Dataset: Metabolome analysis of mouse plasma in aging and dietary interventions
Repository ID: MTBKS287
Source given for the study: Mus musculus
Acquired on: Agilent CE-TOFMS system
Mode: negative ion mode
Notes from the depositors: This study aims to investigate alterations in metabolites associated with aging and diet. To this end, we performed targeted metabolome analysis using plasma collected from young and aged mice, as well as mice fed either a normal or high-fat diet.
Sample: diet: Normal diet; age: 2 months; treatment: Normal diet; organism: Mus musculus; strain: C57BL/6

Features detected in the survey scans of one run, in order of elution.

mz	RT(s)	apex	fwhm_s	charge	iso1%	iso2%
121.355	880	2.1e3	5	-	-	-
121.567	880	1.6e3	5	-	-	-
120.613	880	3.4e3	5	-	-	-
121.528	880	1.8e3	4	-	-	-
58.537	881	2.9e3	4	-	-	-
60.926	881	2.6e3	6	-	-	-
61.162	881	2.5e3	6	-	-	-
61.719	881	1.6e3	7	-	-	-
118.186	882	2.1e3	6	-	-	-
60.464	884	4.3e3	3	-	-	-
118.425	884	2.0e3	3	-	-	-
118.628	885	1.6e3	5	-	-	-
118.793	885	1.6e3	6	-	-	-
194.989	886	2.0e3	9	-	-	-
117.940	886	1.4e3	6	-	-	-
60.129	886	9.0e3	6	-	-	-
59.931	886	8.1e3	4	-	-	-
144.991	886	2.0e3	5	-	-	-
150.048	886	1.5e3	31	-	-	-
58.704	888	4.2e3	7	-	-	-
123.990	888	1.6e3	9	-	-	-
60.184	889	6.8e3	13	-	-	-
60.686	889	3.2e3	6	-	-	-
106.025	889	1.8e3	9	-	-	-
92.191	890	4.9e3	5	-	-	-
120.542	890	3.7e3	5	-	-	-
120.600	890	3.5e3	5	-	-	-
121.457	890	1.8e3	5	-	-	-
194.984	891	2.3e3	7	-	-	-
58.869	892	4.2e3	5	-	-	-
682.030	892	1.4e3	9	-	-	-
59.949	892	7.8e3	5	-	-	-
121.605	892	1.7e3	7	-	-	-
61.554	892	1.7e3	7	-	-	-
60.509	894	4.3e3	7	-	-	-
120.990	894	2.3e3	4	-	-	-
124.031	894	2.0e3	11	-	-	-
118.072	894	2.0e3	5	-	-	-
118.927	894	1.9e3	3	-	-	-
120.210	894	6.6e3	8	-	-	-
